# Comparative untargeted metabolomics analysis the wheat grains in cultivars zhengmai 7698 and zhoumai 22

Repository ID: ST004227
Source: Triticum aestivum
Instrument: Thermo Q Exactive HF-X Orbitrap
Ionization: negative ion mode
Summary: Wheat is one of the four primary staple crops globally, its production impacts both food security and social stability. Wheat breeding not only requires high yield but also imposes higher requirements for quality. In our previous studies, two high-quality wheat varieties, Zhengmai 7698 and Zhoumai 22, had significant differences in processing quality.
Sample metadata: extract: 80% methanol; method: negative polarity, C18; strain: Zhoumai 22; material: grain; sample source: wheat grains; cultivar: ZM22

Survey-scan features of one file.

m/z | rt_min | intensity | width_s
708.1209 | 1.31 | 2.8e6 | 3
316.0121 | 1.31 | 2.7e6 | 2
318.9755 | 1.31 | 2.5e6 | 3
269.0876 | 1.31 | 2.2e6 | 4
259.9315 | 1.31 | 2.2e6 | 2
319.9342 | 1.31 | 2.2e6 | 2
221.9752 | 1.31 | 2.1e6 | 2
266.0880 | 1.31 | 2.0e6 | 4
710.1189 | 1.31 | 2.0e6 | 2
162.0399 | 1.31 | 1.9e6 | 4
259.0131 | 1.31 | 1.7e6 | 4
313.1253 | 1.31 | 1.7e6 | 2
490.0050 | 1.31 | 1.6e6 | 2
337.0542 | 1.31 | 1.6e6 | 2
249.0557 | 1.31 | 1.4e6 | 2
502.1457 | 1.31 | 1.4e6 | 2
430.0017 | 1.31 | 1.4e6 | 2
330.9838 | 1.31 | 1.4e6 | 2
203.7985 | 1.31 | 1.3e6 | 3
379.1008 | 1.32 | 9.1e6 | 2
168.9802 | 1.32 | 8.0e6 | 4
319.0909 | 1.32 | 4.8e6 | 2
307.1145 | 1.32 | 4.5e6 | 3
124.9902 | 1.32 | 4.1e6 | 3
279.0484 | 1.32 | 3.9e6 | 2
211.0817 | 1.32 | 3.7e6 | 3
293.0989 | 1.32 | 3.6e6 | 3
403.1483 | 1.32 | 3.3e6 | 2
273.0380 | 1.32 | 2.8e6 | 4
255.0719 | 1.32 | 2.3e6 | 4
244.0671 | 1.32 | 2.2e6 | 2
452.1538 | 1.32 | 2.2e6 | 2
221.4801 | 1.32 | 2.1e6 | 4
248.9794 | 1.32 | 1.9e6 | 2
182.9960 | 1.32 | 1.7e6 | 2
325.0775 | 1.32 | 1.7e6 | 2
105.0180 | 1.32 | 1.6e6 | 9
277.0330 | 1.32 | 1.6e6 | 2
583.1279 | 1.32 | 9.4e6 | 3
175.0463 | 1.32 | 8.9e6 | 2
218.0256 | 1.32 | 8.0e6 | 2
154.0444 | 1.32 | 6.9e6 | 2
219.0981 | 1.32 | 6.4e6 | 2
280.0260 | 1.32 | 5.8e6 | 2
177.0396 | 1.32 | 3.7e6 | 14
118.0497 | 1.32 | 3.5e6 | 4
338.0662 | 1.32 | 3.2e6 | 3
250.0929 | 1.32 | 3.2e6 | 2
176.0555 | 1.32 | 3.1e6 | 4
343.1242 | 1.32 | 2.8e6 | 6
220.0224 | 1.32 | 2.8e6 | 2
347.1192 | 1.32 | 2.8e6 | 2
163.0602 | 1.32 | 2.1e6 | 6
260.0887 | 1.32 | 2.0e6 | 4
228.0636 | 1.32 | 1.9e6 | 3
457.1201 | 1.32 | 1.5e6 | 3
225.0611 | 1.33 | 9.4e6 | 4
271.0492 | 1.33 | 6.6e6 | 3
606.0741 | 1.33 | 6.4e6 | 3
227.0768 | 1.33 | 4.3e6 | 9
114.0296 | 1.33 | 3.6e6 | 3
193.0127 | 1.33 | 3.3e6 | 2
560.1486 | 1.33 | 2.9e6 | 4
696.1879 | 1.33 | 2.3e6 | 3
228.0543 | 1.33 | 2.0e6 | 3
516.1610 | 1.33 | 1.4e6 | 2
197.0659 | 1.34 | 9.6e6 | 8
495.1117 | 1.34 | 9.0e6 | 4
679.2165 | 1.34 | 7.8e6 | 8
474.1464 | 1.34 | 5.7e6 | 2
453.1011 | 1.34 | 5.3e6 | 2
722.2005 | 1.34 | 5.0e6 | 5
517.1636 | 1.34 | 4.9e6 | 3
556.1644 | 1.34 | 4.5e6 | 3
657.1649 | 1.34 | 3.8e6 | 9
658.2155 | 1.34 | 3.5e6 | 2
256.0590 | 1.34 | 2.9e6 | 4
718.2172 | 1.34 | 2.7e6 | 8
494.1650 | 1.34 | 2.4e6 | 2
308.0988 | 1.34 | 2.1e6 | 5
539.1871 | 1.35 | 9.3e6 | 10
537.1676 | 1.35 | 9.2e6 | 3
129.0181 | 1.35 | 8.7e6 | 4
473.1625 | 1.35 | 8.1e6 | 10
656.2177 | 1.35 | 8.0e6 | 2
1115.4111 | 1.35 | 6.8e6 | 2
415.1455 | 1.35 | 6.2e6 | 11
998.3335 | 1.35 | 6.2e6 | 4
437.0964 | 1.35 | 4.7e6 | 2
499.1525 | 1.35 | 4.2e6 | 3
1277.4635 | 1.35 | 4.0e6 | 2
579.1777 | 1.35 | 3.9e6 | 7
705.1941 | 1.35 | 3.6e6 | 10
349.0904 | 1.35 | 3.4e6 | 3
341.2203 | 1.35 | 3.4e6 | 2
953.3601 | 1.35 | 3.3e6 | 2
1027.2962 | 1.35 | 3.2e6 | 12
599.1494 | 1.35 | 3.1e6 | 3
587.1584 | 1.35 | 3.0e6 | 5
581.1935 | 1.35 | 2.9e6 | 2
379.2170 | 1.35 | 2.7e6 | 6
1117.4119 | 1.35 | 2.6e6 | 2
539.0999 | 1.35 | 8.6e6 | 7
661.2059 | 1.35 | 5.4e6 | 10
1160.3845 | 1.35 | 5.1e6 | 4
836.2817 | 1.35 | 4.8e6 | 2
379.0539 | 1.35 | 4.3e6 | 3
615.1534 | 1.35 | 4.1e6 | 12
379.0601 | 1.35 | 3.6e6 | 3
134.7842 | 1.35 | 2.5e6 | 10
691.1845 | 1.35 | 2.4e6 | 9
540.0940 | 1.35 | 2.2e6 | 8
407.0956 | 1.35 | 2.2e6 | 4
319.0797 | 1.35 | 2.0e6 | 3
203.1031 | 1.36 | 2.8e6 | 14
371.1192 | 1.36 | 2.4e6 | 11
378.9448 | 1.36 | 2.1e6 | 2
398.1302 | 1.36 | 1.9e6 | 7
540.9043 | 1.36 | 1.8e6 | 4
499.1708 | 1.36 | 1.7e6 | 9
325.1140 | 1.36 | 1.6e6 | 9
281.0876 | 1.37 | 7.9e6 | 12
119.0335 | 1.37 | 4.5e6 | 5
477.1466 | 1.37 | 4.4e6 | 5
193.0710 | 1.37 | 4.4e6 | 10
578.1940 | 1.37 | 4.2e6 | 10
221.4840 | 1.37 | 3.7e6 | 7
300.9898 | 1.37 | 2.5e6 | 6
154.9975 | 1.37 | 2.1e6 | 5
376.7031 | 1.37 | 2.0e6 | 3
152.9853 | 1.37 | 1.7e6 | 5
538.4859 | 1.37 | 1.3e6 | 4
521.1718 | 1.38 | 7.9e6 | 11
337.0778 | 1.38 | 6.1e6 | 10
865.2425 | 1.38 | 5.8e6 | 10
221.0297 | 1.38 | 5.6e6 | 9
204.0871 | 1.38 | 4.7e6 | 6
203.0191 | 1.38 | 4.6e6 | 8
699.2197 | 1.38 | 3.9e6 | 5
806.2704 | 1.38 | 3.8e6 | 9
387.0908 | 1.38 | 3.8e6 | 7
1187.3471 | 1.38 | 3.7e6 | 12
503.2181 | 1.38 | 3.7e6 | 10
688.1711 | 1.38 | 3.6e6 | 9
541.0869 | 1.38 | 3.4e6 | 5
285.0649 | 1.38 | 3.3e6 | 11
1161.3874 | 1.38 | 3.1e6 | 5
741.2299 | 1.38 | 2.8e6 | 7
728.2110 | 1.38 | 2.7e6 | 7
357.0857 | 1.38 | 2.5e6 | 10
235.0455 | 1.38 | 2.4e6 | 8
279.0386 | 1.38 | 2.1e6 | 4
676.1858 | 1.38 | 1.9e6 | 4
115.9235 | 1.38 | 1.8e6 | 10
112.0397 | 1.38 | 1.8e6 | 9
134.7872 | 1.38 | 1.8e6 | 13
166.0170 | 1.38 | 1.7e6 | 3
125.7901 | 1.38 | 1.7e6 | 14
665.1472 | 1.38 | 1.7e6 | 5
769.2246 | 1.38 | 1.5e6 | 3
115.9256 | 1.38 | 1.5e6 | 6
255.0542 | 1.38 | 1.4e6 | 6
765.1974 | 1.38 | 1.3e6 | 3
1025.2955 | 1.39 | 6.9e6 | 11
810.2461 | 1.39 | 6.3e6 | 11
561.1674 | 1.39 | 5.2e6 | 9
714.2391 | 1.39 | 4.8e6 | 11
1035.3252 | 1.39 | 3.9e6 | 8
785.2563 | 1.39 | 3.4e6 | 10
217.0348 | 1.39 | 3.1e6 | 5
144.0291 | 1.39 | 3.0e6 | 15
195.0326 | 1.39 | 2.9e6 | 10
565.1618 | 1.39 | 2.6e6 | 7
158.0448 | 1.39 | 2.4e6 | 9
967.3161 | 1.39 | 2.3e6 | 2
781.2018 | 1.39 | 2.1e6 | 13
831.2611 | 1.39 | 2.0e6 | 9
533.1364 | 1.39 | 2.0e6 | 4
749.2125 | 1.39 | 2.0e6 | 8
801.2463 | 1.39 | 2.0e6 | 14
411.0598 | 1.39 | 1.9e6 | 3
595.1889 | 1.39 | 1.9e6 | 7
135.0199 | 1.39 | 1.5e6 | 4
472.1382 | 1.39 | 1.5e6 | 5
972.2961 | 1.39 | 1.3e6 | 9
207.0504 | 1.40 | 9.8e6 | 14
671.2046 | 1.40 | 9.7e6 | 6
491.1614 | 1.40 | 7.4e6 | 11
639.1908 | 1.40 | 6.9e6 | 21
188.0557 | 1.40 | 6.3e6 | 7
1129.3667 | 1.40 | 6.1e6 | 7
610.1919 | 1.40 | 5.5e6 | 11
695.1886 | 1.40 | 5.1e6 | 7
933.2935 | 1.40 | 4.9e6 | 7
637.2166 | 1.40 | 4.5e6 | 10
323.0983 | 1.40 | 4.1e6 | 12
485.1507 | 1.40 | 3.1e6 | 9
648.2469 | 1.40 | 2.9e6 | 5
223.0278 | 1.40 | 2.8e6 | 8
116.0341 | 1.40 | 2.3e6 | 9
